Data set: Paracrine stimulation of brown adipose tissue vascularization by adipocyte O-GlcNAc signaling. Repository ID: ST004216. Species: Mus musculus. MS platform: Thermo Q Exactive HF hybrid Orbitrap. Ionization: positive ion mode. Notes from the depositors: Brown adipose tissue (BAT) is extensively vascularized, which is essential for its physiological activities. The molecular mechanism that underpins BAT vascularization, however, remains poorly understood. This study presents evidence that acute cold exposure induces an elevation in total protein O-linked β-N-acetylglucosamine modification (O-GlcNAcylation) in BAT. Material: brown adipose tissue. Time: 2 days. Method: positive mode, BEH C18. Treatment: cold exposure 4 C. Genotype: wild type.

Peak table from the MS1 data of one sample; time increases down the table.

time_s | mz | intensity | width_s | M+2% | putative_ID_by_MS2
577 | 279.2318 | 4.8e7 | 3 | 2 | C18H31O2+
577 | 301.2136 | 1.7e7 | 2 | 2 |
577 | 333.1510 | 1.0e7 | 3 | 45 |
577 | 317.1786 | 7.9e6 | 3 | - |
577 | 296.2583 | 6.6e6 | 3 | - | C18H34NO2+
579 | 87.0806 | 4.2e7 | 2 | - |
579 | 73.0649 | 2.7e7 | 4 | - |
579 | 101.0962 | 1.1e7 | 11 | - |
579 | 256.2634 | 5.2e8 | 3 | 1 |
579 | 278.2453 | 1.4e8 | 3 | 1 |
579 | 511.5204 | 2.2e7 | 2 | - | C32H67N2O2+
579 | 75.0442 | 1.2e7 | 24 | - |
579 | 533.5026 | 1.0e7 | 2 | 6 | C32H66N2NaO2+
580 | 87.0806 | 4.0e7 | 8 | - |
580 | 438.2981 | 2.4e7 | 3 | 3 | LPE O-16:1, C21H44NO6P [M+H]+
581 | 353.2661 | 5.5e7 | 2 | - |
581 | 313.2736 | 1.6e7 | 3 | - |
581 | 331.2842 | 1.4e7 | 2 | - |
581 | 150.1127 | 7.2e6 | 3 | - |
581 | 309.1510 | 6.2e6 | 3 | 32 |
581 | 293.1788 | 5.8e6 | 3 | - |
583 | 304.2610 | 5.7e8 | 6 | 2 |
583 | 70.5685 | 1.3e7 | 2 | - |
583 | 320.2350 | 8.7e6 | 6 | 7 |
583 | 282.2790 | 1.5e9 | 6 | 2 |
583 | 563.5515 | 3.6e8 | 4 | 8 | C36H71N2O2+
583 | 585.5337 | 3.4e7 | 4 | 7 | C36H70N2NaO2+
583 | 464.3142 | 9.4e6 | 3 | - | C23H47NO6P+
583 | 327.3369 | 7.1e6 | 7 | - |
584 | 70.5687 | 1.0e7 | 6 | - |
585 | 329.2476 | 2.7e7 | 3 | - | C22H33O2+
585 | 346.2742 | 1.7e7 | 2 | - | C22H36NO2+
585 | 351.2296 | 1.4e7 | 3 | - |
585 | 70.5692 | 7.7e6 | 5 | - |
585 | 353.2662 | 1.5e8 | 3 | 2 |
585 | 331.2843 | 5.0e7 | 2 | 2 |
585 | 524.3721 | 2.9e7 | 2 | - | LPC 18:0, C26H54NO7P [M+H]+
585 | 313.2737 | 1.8e7 | 2 | - | C19H37O3+
585 | 348.3109 | 1.6e7 | 3 | - | C19H42NO4+
585 | 634.5385 | 8.2e6 | 3 | - |
586 | 305.2475 | 2.6e7 | 3 | - |
587 | 87.0806 | 4.3e7 | 4 | - |
587 | 73.0649 | 2.8e7 | 4 | - |
587 | 101.0962 | 1.2e7 | 7 | - |
587 | 327.2293 | 9.4e6 | 3 | - |
587 | 308.2794 | 6.5e6 | 2 | - |
588 | 335.1667 | 1.3e7 | 4 | 53 |
588 | 150.1127 | 9.1e6 | 4 | - |
588 | 319.1943 | 7.7e6 | 5 | - |
588 | 379.2817 | 4.6e8 | 2 | 3 |
588 | 357.2999 | 1.3e8 | 2 | 2 | MG 18:1, C21H40O4 [M+H]+
588 | 374.3265 | 1.1e8 | 2 | 2 | MG 18:1, C21H40O4 [M+NH4]+
588 | 281.2476 | 4.5e7 | 3 | 2 | C18H33O2+
588 | 339.2892 | 3.9e7 | 2 | - | C21H39O3+
588 | 265.2526 | 2.3e7 | 3 | 2 | C18H33O+
588 | 263.2370 | 1.6e7 | 3 | - |
588 | 256.2636 | 1.4e7 | 3 | - |
588 | 303.2294 | 1.1e7 | 3 | - |
588 | 395.2558 | 8.5e6 | 2 | - |
588 | 280.2636 | 7.1e6 | 4 | - |
588 | 363.3080 | 5.8e6 | 2 | - |
589 | 308.2947 | 8.4e6 | 4 | - |
589 | 242.2116 | 6.5e6 | 3 | - | C14H28NO2+
589 | 228.1960 | 5.3e7 | 3 | - |
589 | 408.3085 | 1.2e7 | 2 | - |
590 | 524.3717 | 2.7e8 | 3 | 5 | LPC 18:0, C26H54NO7P [M+H]+
590 | 546.3538 | 1.6e8 | 2 | 5 | LPC 18:0, C26H54NO7P [M+Na]+
590 | 421.7829 | 6.3e6 | 3 | - |
591 | 87.0806 | 4.3e7 | 3 | - |
591 | 482.3245 | 1.7e7 | 3 | 3 |
591 | 353.2449 | 8.4e6 | 3 | - |
591 | 348.2896 | 8.0e6 | 3 | - |
591 | 331.2630 | 7.4e6 | 3 | - |
592 | 433.2850 | 9.6e6 | 2 | 4 |
593 | 228.1959 | 3.2e7 | 3 | - |
593 | 73.0649 | 2.9e7 | 3 | - |
593 | 229.1411 | 1.2e7 | 5 | - |
593 | 408.3084 | 1.1e7 | 3 | 3 |
593 | 244.1908 | 6.6e6 | 3 | - | C13H26NO3+
593 | 84.9598 | 5.4e6 | 4 | - |
595 | 307.2631 | 1.2e7 | 2 | - |
596 | 84.9598 | 5.5e6 | 6 | - |
596 | 116.9860 | 5.5e6 | 10 | - |
598 | 466.3294 | 7.7e6 | 2 | - | C23H48NO6P [M+H]+
598 | 295.1942 | 5.9e6 | 3 | - |
598 | 87.0805 | 5.2e7 | 7 | - |
598 | 73.0649 | 3.1e7 | 6 | - |
598 | 101.0962 | 1.4e7 | 6 | - |
599 | 284.2945 | 2.4e8 | 2 | 2 |
599 | 306.2765 | 1.5e8 | 3 | 2 |
599 | 567.5824 | 7.3e6 | 2 | - |
599 | 339.2867 | 6.1e6 | 3 | - |
599 | 73.0649 | 3.0e7 | 7 | - |
600 | 337.1823 | 9.2e6 | 3 | 28 |
601 | 310.3101 | 7.1e8 | 3 | 2 |
601 | 332.2920 | 4.2e8 | 2 | 2 |
601 | 619.6133 | 2.7e7 | 2 | 9 |
601 | 283.2631 | 1.7e7 | 3 | - |
601 | 321.2099 | 1.1e7 | 3 | - |
601 | 348.2661 | 7.7e6 | 3 | 6 |
601 | 641.5956 | 6.1e6 | 2 | 8 |
601 | 77.5762 | 5.5e6 | 2 | - |
601 | 316.3182 | 5.5e6 | 2 | - |
602 | 101.0962 | 1.4e7 | 2 | - |
602 | 150.1126 | 1.0e7 | 8 | - |
602 | 134.1177 | 6.1e6 | 50 | - |
602 | 258.2427 | 6.0e6 | 8 | - |
602 | 355.3680 | 5.9e6 | 3 | - |
602 | 381.2972 | 3.1e8 | 3 | 3 |
602 | 376.3421 | 4.7e7 | 3 | 3 | C21H46NO4+
602 | 323.2579 | 1.4e7 | 2 | - |
602 | 690.6003 | 7.8e6 | 2 | 13 |
602 | 397.2713 | 6.6e6 | 3 | 8 |
603 | 359.3154 | 6.7e7 | 3 | 2 | MG 18:0, C21H42O4 [M+H]+
603 | 87.0806 | 4.7e7 | 3 | - |
603 | 341.3048 | 1.4e7 | 3 | - | C21H41O3+
603 | 739.6062 | 5.7e6 | 2 | - |
603 | 87.0805 | 5.0e7 | 3 | - |
603 | 73.0649 | 2.9e7 | 3 | - |
603 | 75.0442 | 1.3e7 | 4 | - |
604 | 229.1411 | 1.5e7 | 7 | - |
604 | 116.9861 | 7.0e6 | 3 | - |
605 | 73.0649 | 2.9e7 | 4 | - |
605 | 73.0649 | 3.0e7 | 3 | - |
605 | 75.0442 | 1.3e7 | 3 | - |
605 | 336.3260 | 7.0e6 | 3 | - | C22H42NO+
605 | 358.3080 | 5.7e6 | 3 | - |
606 | 141.9588 | 5.8e6 | 6 | - |
608 | 87.0805 | 4.9e7 | 5 | - |
608 | 84.9598 | 8.5e6 | 7 | - |
608 | 116.9860 | 7.6e6 | 3 | - |
609 | 75.0442 | 1.2e7 | 2 | - |
611 | 229.1411 | 1.5e7 | 5 | - |
611 | 75.0442 | 1.2e7 | 2 | - |
611 | 150.1127 | 6.2e6 | 3 | - |
612 | 87.0805 | 4.9e7 | 5 | - |
612 | 73.0649 | 2.8e7 | 5 | - |
613 | 87.0806 | 5.1e7 | 3 | - |
613 | 73.0649 | 3.0e7 | 3 | - |
613 | 229.1411 | 1.5e7 | 4 | - |
613 | 84.9598 | 1.1e7 | 12 | - |
613 | 141.9588 | 6.7e6 | 9 | - |
613 | 150.1127 | 6.4e6 | 16 | - |
614 | 101.0962 | 1.4e7 | 4 | - |
614 | 116.9860 | 9.0e6 | 8 | - |
615 | 75.0442 | 1.3e7 | 9 | - |
616 | 312.3260 | 1.2e7 | 5 | 2 | C20H42NO+
616 | 334.3080 | 7.7e6 | 3 | - |
618 | 360.3235 | 9.2e7 | 3 | 3 |
618 | 675.6757 | 9.1e6 | 3 | 11 | C44H87N2O2+
619 | 338.3415 | 1.5e8 | 3 | 2 |
619 | 87.0805 | 5.3e7 | 7 | - |
619 | 73.0649 | 3.1e7 | 7 | - |
619 | 101.0962 | 1.5e7 | 10 | - |
619 | 75.0442 | 1.3e7 | 5 | - |
620 | 229.1411 | 1.7e7 | 11 | - |
621 | 87.0806 | 4.9e7 | 2 | - |
621 | 73.0649 | 2.8e7 | 3 | - |
622 | 73.0649 | 2.9e7 | 10 | - |
622 | 84.9598 | 1.1e7 | 4 | - |
622 | 141.9588 | 7.0e6 | 7 | - |
626 | 75.0442 | 1.2e7 | 5 | - |
626 | 132.9584 | 5.7e6 | 16 | - |
627 | 87.0805 | 4.9e7 | 3 | - |
628 | 101.0962 | 1.4e7 | 6 | - |
628 | 87.0805 | 5.2e7 | 12 | - |
628 | 116.9861 | 1.0e7 | 5 | - |
630 | 304.2610 | 5.6e6 | 16 | - |
631 | 73.0649 | 3.0e7 | 6 | - |
631 | 75.0442 | 1.3e7 | 8 | - |
631 | 84.9598 | 1.1e7 | 9 | - |
631 | 141.9588 | 6.9e6 | 7 | - |
632 | 150.1127 | 6.4e6 | 7 | - |
634 | 229.1412 | 1.7e7 | 8 | - |
634 | 132.9584 | 6.1e6 | 7 | - |
634 | 84.9598 | 1.1e7 | 6 | - |
635 | 73.0649 | 2.9e7 | 2 | - |
636 | 73.0649 | 2.9e7 | 2 | - |
636 | 101.0962 | 1.4e7 | 4 | - |
636 | 116.9860 | 1.2e7 | 3 | - |
636 | 132.9584 | 6.0e6 | 4 | - |
637 | 73.0649 | 3.1e7 | 3 | - |
637 | 229.1411 | 1.6e7 | 4 | - |
637 | 75.0442 | 1.4e7 | 8 | - |
637 | 150.1127 | 6.5e6 | 4 | - |
638 | 101.0962 | 1.4e7 | 3 | - |
638 | 75.0442 | 1.2e7 | 2 | - |
640 | 87.0806 | 4.8e7 | 2 | - |
640 | 73.0649 | 2.8e7 | 2 | - |
640 | 101.0963 | 1.3e7 | 3 | - |
641 | 116.9861 | 1.2e7 | 9 | - |
641 | 73.0649 | 2.9e7 | 6 | - |
642 | 87.0805 | 5.0e7 | 3 | - |
642 | 84.9598 | 1.2e7 | 3 | - |
642 | 141.9588 | 6.2e6 | 10 | - |
642 | 132.9584 | 6.0e6 | 28 | - |
642 | 134.1177 | 5.4e6 | 36 | - |
643 | 87.0806 | 4.6e7 | 2 | - |
646 | 73.0649 | 3.0e7 | 9 | - |
646 | 116.9861 | 1.2e7 | 12 | - |
648 | 75.0442 | 9.6e6 | 3 | - |
649 | 101.0963 | 1.3e7 | 3 | - |
649 | 141.9588 | 6.1e6 | 10 | - |
650 | 229.1412 | 1.6e7 | 20 | - |
650 | 84.9598 | 1.2e7 | 14 | - |
652 | 101.0962 | 1.4e7 | 6 | - |
652 | 75.0442 | 1.3e7 | 8 | - |
656 | 73.0649 | 2.8e7 | 2 | - |
656 | 101.0962 | 1.3e7 | 2 | - |
657 | 150.1127 | 6.7e6 | 20 | - |
657 | 87.0806 | 4.9e7 | 2 | - |
658 | 73.0649 | 2.9e7 | 4 | - |
658 | 87.0806 | 5.0e7 | 3 | - |
658 | 101.0962 | 1.4e7 | 9 | - |
658 | 75.0442 | 1.3e7 | 3 | - |
660 | 116.9861 | 1.1e7 | 5 | - |
660 | 830.5699 | 7.2e6 | 3 | 14 |
661 | 87.0806 | 4.7e7 | 3 | - |
661 | 73.0649 | 2.8e7 | 2 | - |
661 | 75.0442 | 1.3e7 | 5 | - |
662 | 73.0649 | 2.9e7 | 5 | - |
663 | 141.9588 | 5.5e6 | 3 | - |
664 | 87.0806 | 5.0e7 | 6 | - |
664 | 84.9598 | 1.2e7 | 12 | - |
666 | 116.9861 | 1.1e7 | 8 | - |
667 | 73.0649 | 2.9e7 | 5 | - |
667 | 75.0442 | 1.1e7 | 3 | - |
667 | 141.9588 | 5.4e6 | 13 | - |
668 | 87.0806 | 4.9e7 | 4 | - |
669 | 87.0806 | 4.5e7 | 2 | - |
669 | 73.0649 | 2.8e7 | 2 | - |
670 | 782.5690 | 2.2e7 | 4 | 13 |
670 | 410.7619 | 6.4e6 | 4 | - |
671 | 87.0806 | 4.9e7 | 2 | - |
671 | 84.9599 | 1.0e7 | 3 | - |
674 | 229.1412 | 1.6e7 | 17 | - |
675 | 73.0649 | 2.9e7 | 5 | - |
675 | 116.9861 | 1.2e7 | 4 | - |
675 | 150.1127 | 6.2e6 | 6 | - |
675 | 101.0962 | 1.4e7 | 13 | - |
675 | 75.0442 | 1.3e7 | 8 | - |
675 | 84.9598 | 1.2e7 | 3 | - |
678 | 87.0805 | 5.0e7 | 3 | - |
678 | 73.0649 | 2.9e7 | 2 | - |
678 | 84.9598 | 1.1e7 | 5 | - |
678 | 116.9861 | 1.0e7 | 4 | - |
679 | 73.0649 | 2.8e7 | 2 | - |
679 | 229.1412 | 1.5e7 | 2 | - |
681 | 229.1412 | 1.6e7 | 3 | - |
681 | 132.9584 | 5.7e6 | 9 | - |
683 | 87.0805 | 4.8e7 | 5 | - |
684 | 73.0649 | 2.8e7 | 6 | - |
685 | 782.5690 | 9.7e6 | 3 | 11 |
685 | 87.0806 | 4.7e7 | 2 | - |
685 | 84.9598 | 1.1e7 | 2 | - |
686 | 101.0962 | 1.4e7 | 10 | - |
686 | 75.0442 | 1.2e7 | 5 | - |
687 | 84.9598 | 1.2e7 | 9 | - |
687 | 132.9584 | 5.4e6 | 4 | - |
689 | 87.0806 | 4.9e7 | 5 | - |
689 | 73.0649 | 2.8e7 | 7 | - |
690 | 87.0806 | 4.2e7 | 2 | - |
690 | 758.5686 | 3.2e7 | 4 | 11 | PC 34:2, C42H80NO8P [M+H]+
690 | 116.9861 | 8.2e6 | 3 | - |
690 | 398.7619 | 7.1e6 | 5 | - |
692 | 87.0806 | 4.2e7 | 2 | - |
692 | 73.0649 | 2.6e7 | 2 | - |
694 | 87.0805 | 4.8e7 | 5 | - |
694 | 73.0649 | 3.0e7 | 6 | - |
694 | 784.5845 | 1.5e7 | 3 | 12 |
694 | 75.0442 | 1.2e7 | 2 | - |
695 | 84.9598 | 1.1e7 | 6 | - |
695 | 116.9860 | 1.1e7 | 8 | - |
697 | 87.0806 | 4.9e7 | 2 | - |
697 | 73.0649 | 2.9e7 | 2 | - |
697 | 101.0962 | 1.3e7 | 2 | - |
697 | 75.0442 | 1.3e7 | 4 | - |
697 | 84.9598 | 1.2e7 | 4 | - |
697 | 132.9584 | 5.4e6 | 8 | - |
698 | 87.0805 | 5.1e7 | 5 | - |
698 | 101.0962 | 1.4e7 | 8 | - |
700 | 229.1412 | 1.6e7 | 3 | - |
701 | 87.0806 | 4.4e7 | 2 | - |
701 | 229.1411 | 1.7e7 | 4 | - |
703 | 73.0649 | 3.0e7 | 18 | - |
703 | 101.0962 | 1.4e7 | 9 | - |
703 | 75.0442 | 1.3e7 | 3 | - |
704 | 150.1127 | 5.9e6 | 10 | - |
704 | 84.9598 | 1.3e7 | 3 | - |
704 | 116.9861 | 1.3e7 | 7 | - |
705 | 229.1412 | 1.6e7 | 5 | - |
705 | 75.0442 | 1.2e7 | 2 | - |
706 | 150.1127 | 6.2e6 | 6 | - |
708 | 87.0806 | 4.9e7 | 3 | - |
710 | 84.9598 | 1.4e7 | 8 | - |
711 | 87.0806 | 4.6e7 | 2 | - |
711 | 73.0649 | 2.9e7 | 3 | - |
712 | 87.0806 | 5.2e7 | 10 | - |
712 | 116.9861 | 1.3e7 | 5 | - |
712 | 75.0442 | 1.3e7 | 5 | - |
712 | 132.9584 | 5.3e6 | 20 | - |
715 | 101.0962 | 1.4e7 | 8 | - |
716 | 229.1412 | 1.7e7 | 8 | - |
717 | 116.9861 | 1.2e7 | 2 | - |
718 | 101.0962 | 1.4e7 | 3 | - |
719 | 73.0649 | 2.9e7 | 4 | - |
719 | 84.9598 | 1.2e7 | 2 | - |
719 | 760.5843 | 1.1e7 | 3 | 10 | PC 34:1, C42H82NO8P [M+H]+
720 | 87.0806 | 4.5e7 | 2 | - |
721 | 84.9598 | 1.2e7 | 8 | - |
723 | 87.0806 | 4.8e7 | 5 | - |
723 | 73.0649 | 2.9e7 | 5 | - |
723 | 810.6009 | 6.9e6 | 5 | 14 | PC 38:4, C46H84NO8P [M+H]+
725 | 229.1412 | 1.6e7 | 6 | - |
726 | 87.0806 | 4.8e7 | 2 | - |
726 | 84.9599 | 1.3e7 | 3 | - |
727 | 87.0805 | 4.8e7 | 5 | - |
727 | 84.9598 | 1.3e7 | 3 | - |
727 | 75.0442 | 1.2e7 | 5 | - |
727 | 116.9860 | 1.2e7 | 4 | - |
728 | 73.0649 | 2.8e7 | 3 | - |
729 | 84.9598 | 1.1e7 | 3 | - |
730 | 116.9861 | 8.6e6 | 4 | - |
731 | 786.6003 | 3.6e7 | 5 | 13 | PC 36:2, C44H84NO8P [M+H]+
731 | 412.7776 | 6.7e6 | 6 | - |
733 | 73.0649 | 3.0e7 | 4 | - |
733 | 116.9860 | 1.2e7 | 2 | - |
734 | 87.0806 | 4.7e7 | 3 | - |
734 | 101.0963 | 1.3e7 | 3 | - |
734 | 229.1411 | 1.5e7 | 2 | - |
734 | 84.9598 | 1.2e7 | 3 | - |
737 | 116.9860 | 1.2e7 | 5 | - |
737 | 87.0805 | 4.8e7 | 4 | - |
737 | 75.0442 | 1.2e7 | 5 | - |
737 | 150.1127 | 5.8e6 | 3 | - |
740 | 229.1411 | 1.7e7 | 13 | - |
740 | 84.9598 | 1.4e7 | 2 | - |
741 | 150.1127 | 6.8e6 | 10 | - |
741 | 161.0123 | 5.7e6 | 8 | - |
741 | 87.0805 | 4.9e7 | 3 | - |
741 | 73.0649 | 2.9e7 | 10 | - |
741 | 75.0442 | 1.2e7 | 2 | - |
742 | 84.9598 | 1.5e7 | 3 | - |
744 | 84.9598 | 1.3e7 | 2 | - |
744 | 116.9861 | 1.3e7 | 9 | - |
745 | 75.0442 | 1.2e7 | 4 | - |
746 | 101.0963 | 1.3e7 | 3 | - |
747 | 116.9861 | 1.2e7 | 3 | - |
748 | 87.0805 | 5.0e7 | 7 | - |
748 | 73.0649 | 2.9e7 | 5 | - |
748 | 75.0442 | 1.2e7 | 3 | - |
749 | 75.0442 | 1.2e7 | 3 | - |
749 | 229.1412 | 1.7e7 | 3 | - |
749 | 116.9861 | 1.3e7 | 2 | - |
749 | 150.1127 | 6.9e6 | 8 | - |
749 | 134.1177 | 5.4e6 | 26 | - |
751 | 116.9860 | 1.3e7 | 4 | - |
752 | 641.5117 | 6.8e6 | 5 | 9 | C39H70O5 [M+Na]+
753 | 229.1412 | 1.6e7 | 7 | - |
754 | 84.9598 | 1.7e7 | 3 | - |
755 | 84.9598 | 2.9e7 | 5 | - |
755 | 131.9616 | 1.4e7 | 7 | - |
755 | 133.0348 | 8.8e6 | 8 | 15 |
756 | 84.9598 | 9.1e7 | 2 | - |
756 | 87.0806 | 5.0e7 | 6 | - |
756 | 73.0649 | 2.9e7 | 5 | - |
756 | 132.9584 | 1.6e7 | 3 | - |
756 | 101.0962 | 1.4e7 | 11 | - |
756 | 75.0442 | 1.2e7 | 4 | - |
756 | 84.9598 | 1.4e8 | 2 | - |
756 | 116.9860 | 1.1e8 | 3 | - |
756 | 101.0085 | 9.7e6 | 9 | 12 |
757 | 161.0123 | 3.8e7 | 4 | 1 |
757 | 102.9704 | 7.0e6 | 3 | - |
757 | 84.9598 | 1.8e8 | 2 | 1 |
757 | 140.9619 | 1.2e7 | 6 | 1 |
757 | 144.9810 | 1.1e7 | 6 | - |
757 | 177.0073 | 9.4e6 | 10 | - |
757 | 99.9353 | 7.4e6 | 5 | - |
757 | 88.9527 | 6.1e6 | 5 | - |
757 | 229.8932 | 5.9e6 | 4 | 7 |
757 | 182.9026 | 5.9e6 | 8 | - |
758 | 116.9860 | 1.7e8 | 5 | 1 |
758 | 134.9966 | 1.5e7 | 5 | - |
758 | 214.9178 | 1.2e7 | 5 | - |
758 | 125.9864 | 1.2e7 | 4 | - |
758 | 163.9878 | 6.3e6 | 6 | - |
758 | 84.9598 | 1.8e8 | 2 | 1 |
758 | 141.9588 | 3.2e7 | 3 | 42 |
758 | 149.0124 | 2.7e7 | 6 | - |
758 | 164.9847 | 1.2e7 | 13 | 92 |
758 | 230.8901 | 1.0e7 | 5 | 8 |
758 | 102.9704 | 7.5e6 | 4 | - |
758 | 173.9851 | 7.3e6 | 12 | - |
759 | 132.9584 | 4.3e7 | 7 | 43 |
759 | 131.9616 | 2.8e7 | 7 | - |
759 | 97.9689 | 5.9e6 | 13 | - |
759 | 150.9690 | 5.9e6 | 26 | - |
760 | 161.0123 | 3.2e7 | 2 | - |
760 | 166.9851 | 1.3e7 | 10 | 44 |
